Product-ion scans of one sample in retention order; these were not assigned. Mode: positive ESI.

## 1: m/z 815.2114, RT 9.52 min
355.069 100
299.060 75
356.069 42
285.009 40
239.094 33
221.086 31
266.998 29
359.028 28
415.036 27
281.052 27
225.043 27
360.029 22
147.067 21
341.017 18

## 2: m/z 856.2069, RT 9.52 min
856.198 100
357.068 28
167.055 23
299.060 18
224.061 15
281.051 13
429.084 12
355.067 11
359.025 11
356.075 10
226.049 10
362.020 9
267.999 9
225.058 8

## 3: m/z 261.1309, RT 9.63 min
261.131 100
147.124 12
159.099 11
203.182 8
227.170 6

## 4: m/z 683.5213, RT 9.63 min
683.524 100
681.506 32
681.279 14
465.349 9
339.312 9
513.259 9
369.246 8
219.085 8
339.283 8
329.256 7
441.413 7
107.086 7
638.403 7
513.376 7

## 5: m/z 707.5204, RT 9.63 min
707.514 100
359.214 11
705.437 11
340.310 10
443.040 9
425.284 9
687.548 9
138.059 9
217.156 9
121.101 8
295.257 8
489.386 8
350.276 8
349.268 7

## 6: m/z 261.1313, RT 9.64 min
261.129 100
219.103 17
136.076 17
159.101 16
179.130 12
123.103 11
201.143 11
189.114 11
231.871 11
165.079 9
221.876 8
129.071 4

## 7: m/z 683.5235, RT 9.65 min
683.517 100
681.499 30
331.184 12
398.276 12
162.102 9
491.380 9
266.196 9
179.141 8
441.277 8
488.340 7
239.169 7
681.285 7
245.162 7
193.088 7

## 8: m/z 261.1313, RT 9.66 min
261.129 100
220.183 12
173.106 11
121.103 10
246.902 9
232.862 9
121.074 9
203.060 8
184.098 8
179.076 8
175.084 8
200.089 8
259.133 8
226.139 7

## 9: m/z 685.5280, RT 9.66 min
685.526 100
683.516 63
339.280 34
682.581 27
160.126 24
187.147 18
179.142 18
127.073 18
329.234 17
189.121 17
331.183 17
247.047 17
161.132 16
517.375 16

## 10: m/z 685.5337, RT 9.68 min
685.524 100
683.522 58
430.322 46
189.131 23
458.152 22
121.107 21
219.020 20
671.479 20
271.171 20
177.129 19
122.108 18
145.103 18
191.182 18
432.316 17

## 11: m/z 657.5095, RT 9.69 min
657.510 100
375.255 14
319.222 13
101.072 12
251.112 12
111.115 12
250.254 11
361.251 10
223.102 10
434.997 10
327.270 9
512.477 9
197.069 9
655.768 9

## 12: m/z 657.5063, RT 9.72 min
657.507 100
319.230 40
655.523 21
192.087 18
125.128 17
227.126 17
315.201 16
203.161 15
213.163 15
369.349 14
237.084 14
302.178 14
615.088 13
406.817 13

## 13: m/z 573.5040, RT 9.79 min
573.509 100
97.071 19
129.092 18
278.279 13
235.991 12
234.881 11
260.972 11
217.000 11
555.507 11
209.076 10
279.283 10
513.380 10
236.018 9
302.302 8

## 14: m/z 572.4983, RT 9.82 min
572.494 100
227.135 10
570.497 8
303.948 7
345.310 7
360.975 7
219.162 7
219.209 7
124.084 6
213.040 6
309.063 6
115.978 6
347.146 5
395.239 5

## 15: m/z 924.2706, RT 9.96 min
355.069 100
429.088 31
371.099 25
359.030 23
357.068 21
356.070 21
299.064 19
281.049 18
341.015 14
445.117 14
223.065 11
266.998 9
373.079 9
149.043 9

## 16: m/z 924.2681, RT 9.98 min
355.070 100
356.070 34
371.102 30
359.028 30
429.090 29
299.062 24
285.012 16
281.052 15
223.063 14
372.101 14
357.067 14
341.018 13
300.058 9
167.054 8

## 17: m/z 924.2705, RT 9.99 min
355.071 100
356.074 32
371.101 30
359.029 24
299.062 22
429.090 17
357.065 16
223.065 16
341.016 14
281.052 13
285.012 11
430.085 9
225.046 9
167.057 7

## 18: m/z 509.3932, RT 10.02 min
509.391 100
187.035 19
201.889 8
207.168 8
361.821 7
176.072 7
453.960 7
202.061 7
423.145 7
406.715 7
175.991 6
268.299 6
307.812 6
451.197 6

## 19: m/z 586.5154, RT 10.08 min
586.511 100
558.017 22
475.989 14
544.252 10
583.259 9
149.132 9
205.005 9
238.961 9
221.046 8
313.177 8
531.229 8
343.034 8
426.772 8
501.951 8

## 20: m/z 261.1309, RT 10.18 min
261.129 100
186.050 11
215.887 10
219.107 9
230.868 8
228.909 8
185.890 7
115.953 6
236.875 6
256.880 6
124.087 6
233.898 5
211.883 5
256.995 4

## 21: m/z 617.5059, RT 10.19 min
617.509 100
540.013 62
477.994 27
393.976 23
151.147 18
268.991 16
559.515 16
331.935 15
415.937 14
288.949 14
535.344 13
490.970 13
340.367 13
371.964 13

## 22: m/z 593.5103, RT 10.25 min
593.510 100
185.012 27
135.965 12
391.008 10
167.042 10
309.161 10
174.990 9
591.480 9
582.950 9
590.423 9
203.029 8
463.215 8
292.116 8
140.974 8

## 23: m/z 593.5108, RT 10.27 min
593.515 100
310.309 5
95.093 3
135.969 2
236.925 2
215.177 2
337.185 2
591.726 2
195.072 2
378.973 2
523.503 2
339.203 2
137.961 1
337.150 1

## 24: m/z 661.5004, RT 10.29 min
593.503 100
594.506 34
491.205 15
175.145 15
133.973 14
159.122 14
318.166 13
171.982 12
262.262 12
438.342 12
349.280 11
435.232 11
421.040 11
426.737 11

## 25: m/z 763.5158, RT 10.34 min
101.071 100
664.339 17
177.161 14
331.204 14
190.996 14
153.055 13
296.131 12
664.520 12
101.093 12
150.958 12
646.979 11
497.284 11
211.917 10
346.210 10

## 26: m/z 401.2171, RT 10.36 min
352.678 100
353.682 37
353.177 35
246.090 26
297.975 22
147.118 19
354.177 19
115.964 16
354.671 14
318.984 13
352.729 11
331.971 10
329.977 10
212.042 10

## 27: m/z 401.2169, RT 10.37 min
352.674 100
353.674 63
117.961 40
353.176 26
349.003 23
329.982 21
339.990 19
355.179 18
278.077 15
115.966 13
192.075 12
288.971 11
354.958 11
131.978 11

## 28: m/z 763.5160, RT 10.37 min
101.069 100
664.329 13
681.106 13
385.258 13
236.858 12
684.948 12
321.965 12
115.966 10
152.116 9
390.993 8
401.263 8
495.261 8
541.264 8
551.328 8

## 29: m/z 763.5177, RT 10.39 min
101.071 100
664.353 20
739.516 20
205.117 16
402.225 15
563.986 14
598.230 14
300.975 13
373.245 13
555.193 12
183.969 11
508.164 11
641.372 11
418.086 11

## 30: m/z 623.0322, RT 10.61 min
623.027 100
540.012 81
477.992 56
558.015 33
393.971 24
475.997 22
331.956 17
329.960 15
413.974 14
415.969 13
478.976 12
456.007 11
353.963 11
602.017 11

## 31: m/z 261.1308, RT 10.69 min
261.133 100
137.970 10
217.096 9
220.187 9
191.116 9
245.152 8
138.098 7
230.875 4

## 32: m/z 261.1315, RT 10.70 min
261.130 100
221.196 11
119.079 10
193.877 8
185.098 7
174.885 7
148.078 7
230.877 7
233.897 6
259.180 5

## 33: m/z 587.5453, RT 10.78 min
587.549 100
184.888 20
176.069 19
451.263 19
558.058 19
173.118 18
184.006 17
226.955 16
545.032 16
517.129 15
265.028 15
322.993 14
258.996 14
568.491 13

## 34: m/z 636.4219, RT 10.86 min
636.425 100
634.407 17
396.211 16
219.013 15
216.979 12
570.371 12
216.934 10
479.249 10
433.349 10
308.991 9
315.130 9
552.980 9
163.032 9
335.051 9

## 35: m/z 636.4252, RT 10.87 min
636.425 100
175.040 20
634.398 14
634.140 13
199.039 12
191.181 12
193.084 12
491.304 12
402.081 12
161.016 12
633.187 11
135.002 11
200.992 11
363.076 10

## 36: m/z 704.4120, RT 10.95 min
636.429 100
637.427 33
640.573 17
224.068 16
344.195 12
469.209 12
636.323 11
362.025 11
449.244 11
567.223 11
438.255 11
352.012 10
521.038 10
359.140 10

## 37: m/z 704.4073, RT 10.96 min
636.426 100
637.415 37
639.332 15
371.239 15
350.903 14
638.440 14
671.473 14
474.965 14
299.125 14
324.938 14
160.120 12
397.148 12
373.088 12
300.048 12

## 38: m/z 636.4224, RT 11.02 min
636.428 100
226.951 16
438.226 12
396.221 8
242.966 7
633.383 7
533.996 7
634.560 6
301.904 6
403.025 6
501.994 5
329.237 5
399.208 5
448.251 4

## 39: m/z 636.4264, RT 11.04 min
636.422 100
396.213 34
634.412 21
262.075 9
377.202 9
286.962 6
634.721 6
315.173 6
575.601 6
111.116 6
158.964 6
357.235 6
142.001 6
357.148 6

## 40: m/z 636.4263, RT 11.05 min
636.424 100
634.402 10
396.208 8
438.224 7
338.038 6
420.223 5
397.182 4
129.986 4
439.221 4
252.076 4
397.225 4
523.916 4
633.406 4
305.105 4

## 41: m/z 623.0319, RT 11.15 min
540.007 100
623.026 90
477.984 66
558.010 47
455.985 31
147.007 28
95.086 21
351.956 20
393.963 20
541.001 19
416.007 19
286.990 18
212.917 17
249.022 17

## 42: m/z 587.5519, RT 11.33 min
587.549 100
314.999 25
162.053 18
371.047 15
505.021 14
213.008 14
424.213 13
542.995 13
519.262 12
521.997 12
197.075 11
380.986 11
461.044 10
333.288 10

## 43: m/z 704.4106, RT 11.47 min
636.425 100
701.214 26
637.433 21
355.068 20
585.003 17
638.425 17
335.255 17
704.414 16
263.166 16
197.043 14
391.262 14
322.964 14
658.263 14
312.224 13

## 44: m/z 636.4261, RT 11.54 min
636.424 100
634.422 16
132.989 11
276.277 11
396.225 10
204.985 9
365.202 9
420.185 9
360.995 9
569.041 9
399.927 9
365.898 8
634.146 8
565.001 7

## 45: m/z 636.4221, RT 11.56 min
636.431 100
438.227 33
226.959 30
355.306 19
587.390 17
344.972 14
241.988 11
229.959 11
373.071 11
432.927 10
596.077 10
317.112 9
393.200 9
247.158 9

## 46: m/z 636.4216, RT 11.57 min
636.419 100
438.172 19
100.085 18
161.021 15
634.505 15
325.158 13
633.389 13
232.067 12
262.227 12
319.196 12
469.205 10
633.529 10
174.019 10
481.258 10

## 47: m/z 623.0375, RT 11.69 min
540.007 100
623.040 69
477.993 50
393.981 46
413.971 35
475.996 34
351.956 30
558.020 26
541.008 20
455.999 19
457.979 17
334.963 17
621.429 17
186.966 16

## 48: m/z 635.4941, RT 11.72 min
393.232 100
635.485 19
394.242 17
295.969 12
594.033 11
576.462 11
395.240 11
221.110 10
438.219 10
546.345 10
572.957 9
427.100 9
226.967 9
633.506 9

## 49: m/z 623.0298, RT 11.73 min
540.005 100
476.000 61
331.955 50
477.989 45
623.022 36
558.012 31
393.967 25
539.927 25
333.949 23
352.963 17
245.941 17
290.918 17
186.967 16
478.993 16

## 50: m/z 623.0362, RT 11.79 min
623.037 100
540.019 64
393.975 32
413.972 25
457.994 21
476.003 19
619.932 17
290.923 17
477.991 15
217.093 14
455.977 14
136.086 14
415.977 14
282.976 14

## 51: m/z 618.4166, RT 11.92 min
618.415 100
540.004 76
615.529 55
477.991 32
476.006 30
413.968 30
181.050 29
151.151 28
158.966 28
616.573 28
393.960 27
367.981 26
373.968 26
615.595 26

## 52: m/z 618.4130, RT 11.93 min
540.004 100
618.413 94
558.024 58
615.588 46
168.076 41
184.980 39
280.898 39
353.966 38
357.229 38
451.060 35
335.243 34
455.970 33
175.954 33
499.271 32

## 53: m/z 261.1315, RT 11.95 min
261.134 100
162.076 14
228.893 9
165.115 9
177.140 5
259.216 4

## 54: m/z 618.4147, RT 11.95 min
618.418 100
540.014 52
558.017 42
539.982 25
398.960 24
458.977 20
353.978 19
413.105 19
210.062 18
478.525 18
412.978 18
455.996 17
451.178 16
373.958 15

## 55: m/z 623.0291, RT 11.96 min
540.002 100
623.028 91
541.003 27
455.995 25
477.985 24
353.950 22
213.013 17
558.025 17
349.972 15
158.967 15
486.968 14
414.988 13
416.978 13
265.934 13

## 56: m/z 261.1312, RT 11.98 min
261.135 100
210.880 10
218.149 10
152.149 9
203.135 8
202.866 8

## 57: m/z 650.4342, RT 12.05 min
650.442 100
648.435 39
243.950 28
298.137 21
569.974 21
172.037 21
207.999 21
245.111 19
239.064 18
315.157 17
483.178 17
238.155 17
535.188 17
309.977 15

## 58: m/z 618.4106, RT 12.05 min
618.414 100
393.970 35
455.997 28
540.004 25
477.995 24
158.966 20
312.022 18
475.985 17
238.899 14
325.291 14
537.028 14
261.016 13
177.051 13
315.015 13

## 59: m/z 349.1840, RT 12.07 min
306.977 100
347.167 94
265.122 78
214.006 77
282.942 37

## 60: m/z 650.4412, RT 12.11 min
650.442 100
396.209 15
438.226 11
647.812 11
648.423 11
107.966 8
326.172 8
647.321 7
589.555 7
134.999 7
373.213 7
252.229 6
449.202 6
313.151 6

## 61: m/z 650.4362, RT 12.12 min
650.440 100
648.414 19
396.217 13
269.004 7
648.455 6
648.311 5
436.220 4
470.958 4
382.266 4
438.227 4
196.031 4
361.004 3
370.138 3
593.391 3

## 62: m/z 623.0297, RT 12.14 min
623.025 100
540.003 95
477.990 34
558.019 33
393.969 22
415.968 17
475.992 16
455.988 15
541.008 15
329.956 14
621.414 13
413.977 11
373.967 8
559.011 8

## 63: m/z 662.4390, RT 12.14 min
662.439 100
396.216 19
606.399 12
540.476 12
558.483 11
586.499 10
248.978 9
107.967 8
173.092 8
379.291 7
391.220 7
394.198 7
660.405 7
148.027 7

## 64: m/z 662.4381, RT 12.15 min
662.438 100
396.222 17
660.434 13
540.461 12
558.482 10
549.468 10
143.081 9
350.194 9
246.949 9
464.242 9
136.060 8
204.053 8
215.093 8
290.234 8

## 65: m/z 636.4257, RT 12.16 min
636.427 100
634.409 11
438.230 6
355.136 4
410.190 4
311.192 4
168.928 4
193.166 4
397.216 4
495.182 4
149.998 4
452.201 4
378.234 4
420.217 4

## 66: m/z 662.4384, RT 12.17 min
662.439 100
436.209 24
284.822 23
396.214 20
540.461 18
604.390 16
490.973 13
148.018 12
140.040 12
280.239 12
660.438 12
619.415 12
218.920 11
332.227 11

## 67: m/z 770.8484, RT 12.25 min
226.950 100
362.927 30
158.966 11
430.916 10
184.073 9
216.924 5
360.889 4
303.909 4
294.945 4
227.954 4
363.927 4
320.862 4
169.086 4
386.189 4

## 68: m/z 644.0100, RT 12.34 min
500.485 100
262.255 44
518.489 37
501.492 28
644.013 22
115.085 18
97.104 16
263.253 15
205.781 14
519.496 14
158.960 13
355.315 13
561.960 13
260.239 13

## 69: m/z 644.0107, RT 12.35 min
518.492 100
644.014 60
500.489 32
519.496 29
262.261 25
502.489 24
95.070 18
612.535 17
97.101 16
206.840 16
355.298 16
220.948 15
372.794 15
184.885 14

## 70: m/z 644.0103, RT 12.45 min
644.007 100
262.253 24
500.482 20
499.978 15
314.795 15
109.102 13
410.334 11
587.377 11
519.499 11
149.942 11
234.928 10
553.204 10
214.917 10
390.171 10

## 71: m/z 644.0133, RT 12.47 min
644.020 100
556.587 13
280.260 12
602.019 12
262.250 11
307.922 10
206.937 9
394.813 9
448.759 9
371.694 8
246.231 8
388.824 8
190.903 8
111.143 8

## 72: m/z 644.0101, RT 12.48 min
232.947 100
623.039 86
449.869 70
347.832 66
558.007 66
500.485 65
507.055 64
245.227 63
606.691 63
214.917 58
332.831 57
608.143 57
423.282 55
297.883 53

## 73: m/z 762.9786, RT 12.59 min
677.968 100
721.952 67
695.978 43
739.958 32
602.007 29
678.958 20
722.953 19
675.965 14
696.944 14
602.054 11
246.866 10
501.766 9
419.007 9
584.010 8

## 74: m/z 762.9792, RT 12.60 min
721.952 100
677.970 88
695.980 71
602.030 60
678.970 50
739.953 47
696.962 24
697.018 22
538.015 20
540.994 20
720.976 19
740.956 19
719.979 19
230.889 18

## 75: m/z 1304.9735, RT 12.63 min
701.958 100
1304.964 49
703.959 49
711.962 32
702.985 25
683.946 25
713.948 21
704.977 19
851.913 18
622.026 17
282.884 14
711.872 9
721.959 9
230.893 8

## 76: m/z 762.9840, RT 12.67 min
677.974 100
695.981 98
721.970 93
739.970 44
540.001 26
602.012 21
740.978 19
622.036 19
537.749 15
722.965 14
457.969 14
518.003 13
714.018 13
697.918 13

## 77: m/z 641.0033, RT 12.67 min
602.027 100
603.052 75
487.898 67
189.968 64
552.121 64
448.797 60
376.177 51
363.800 51
521.658 50
540.030 49
593.274 49
428.291 48
478.796 48
258.915 47

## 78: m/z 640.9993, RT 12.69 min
518.844 100
582.456 86
254.898 82
337.913 80
309.946 75
527.753 71
190.975 70
418.926 68
237.905 65
214.916 64
464.749 60
298.913 58
602.037 57
297.914 54

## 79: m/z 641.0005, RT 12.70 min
602.023 100
333.856 41
230.884 36
389.737 36
553.063 36
556.690 34
512.177 34
214.911 33
461.836 33
352.885 32
386.780 30
433.236 30
399.128 28
436.857 28

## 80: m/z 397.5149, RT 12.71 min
115.959 100
133.968 53
113.965 33
393.967 15
328.984 15
260.806 14
298.967 14
355.946 14
277.950 13
292.334 12
97.943 12
375.972 12
318.975 12
297.981 12

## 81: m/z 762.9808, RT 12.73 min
677.965 100
721.954 99
695.969 79
602.019 70
678.979 42
739.966 30
722.956 24
675.955 23
696.954 20
351.960 19
282.904 17
382.798 16
582.014 16
741.970 16

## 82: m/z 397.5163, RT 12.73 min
115.958 100
133.970 72
307.976 17
113.965 17
331.956 15
151.977 15
326.988 14
334.943 12
288.953 11
287.973 11
297.976 11
264.774 10
97.993 10
351.947 10

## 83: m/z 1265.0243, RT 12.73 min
644.004 100
622.033 34
645.021 19
226.954 10
971.385 10
740.565 8
799.402 8
480.852 8
297.876 7
716.122 7
858.850 7
981.265 6
823.514 6
765.017 6

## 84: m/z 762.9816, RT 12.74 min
677.969 100
695.977 55
602.018 41
721.958 33
739.962 27
540.008 23
695.926 19
622.030 18
678.980 16
722.974 15
229.927 14
719.969 13
476.017 12
582.034 11

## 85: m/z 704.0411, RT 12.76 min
644.010 100
448.873 11
562.151 10
622.019 10
645.021 10
394.982 8
360.764 7
109.066 7
677.590 7
590.740 7
503.152 7
283.897 7
550.760 7
631.914 7

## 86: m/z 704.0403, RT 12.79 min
644.013 100
445.752 15
326.865 10
539.999 10
622.029 10
269.046 10
646.000 8
522.751 7
444.752 7
454.710 7
375.856 7
571.158 7
282.888 6
645.008 6

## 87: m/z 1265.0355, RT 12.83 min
644.012 100
622.026 25
643.919 14
1214.303 12
1129.181 12
644.351 12
590.388 11
1001.320 11
644.086 11
578.654 10
649.157 10
723.966 9
1202.912 9
622.093 9

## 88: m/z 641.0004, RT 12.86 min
602.022 100
622.029 23
376.821 21
391.879 19
559.055 15
350.912 14
278.990 14
409.739 14
428.851 13
539.805 13
442.883 13
594.137 12
445.794 12
604.024 12

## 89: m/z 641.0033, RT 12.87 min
602.027 100
598.050 43
622.037 39
536.666 38
550.459 32
320.991 30
487.154 29
535.611 27
603.059 25
538.052 23
582.020 22
435.695 19
364.969 19
250.979 19

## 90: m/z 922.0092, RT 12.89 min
922.017 100
622.033 22
164.920 18
713.965 17
524.805 13
828.953 13
575.889 12
301.140 11
722.001 11
466.094 10
453.950 10
683.743 10
746.406 9
746.652 9

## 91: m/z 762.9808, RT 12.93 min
721.956 100
602.017 64
677.967 61
540.001 25
739.973 24
695.976 23
678.961 21
637.941 16
622.979 13
713.925 12
722.855 12
723.126 12
404.887 12
180.054 11

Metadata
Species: Oculina patagonica
MS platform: maXis
Study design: Oculina patagonica corals and the pathogens Vibrio mediterranei and Vibrio coralliilyticus were studied alone and together, in petri-dish cultures and in coral experiments at 20 and 28 °C. Corals were uninfected, infected, or exposed to vibrios enclosed in dialysis membranes. The aim was to see how Vibrio competition changes coral metabolomes.
Setting: 20 °C
Material: coral tissue
Treatment: uninfected control
Method: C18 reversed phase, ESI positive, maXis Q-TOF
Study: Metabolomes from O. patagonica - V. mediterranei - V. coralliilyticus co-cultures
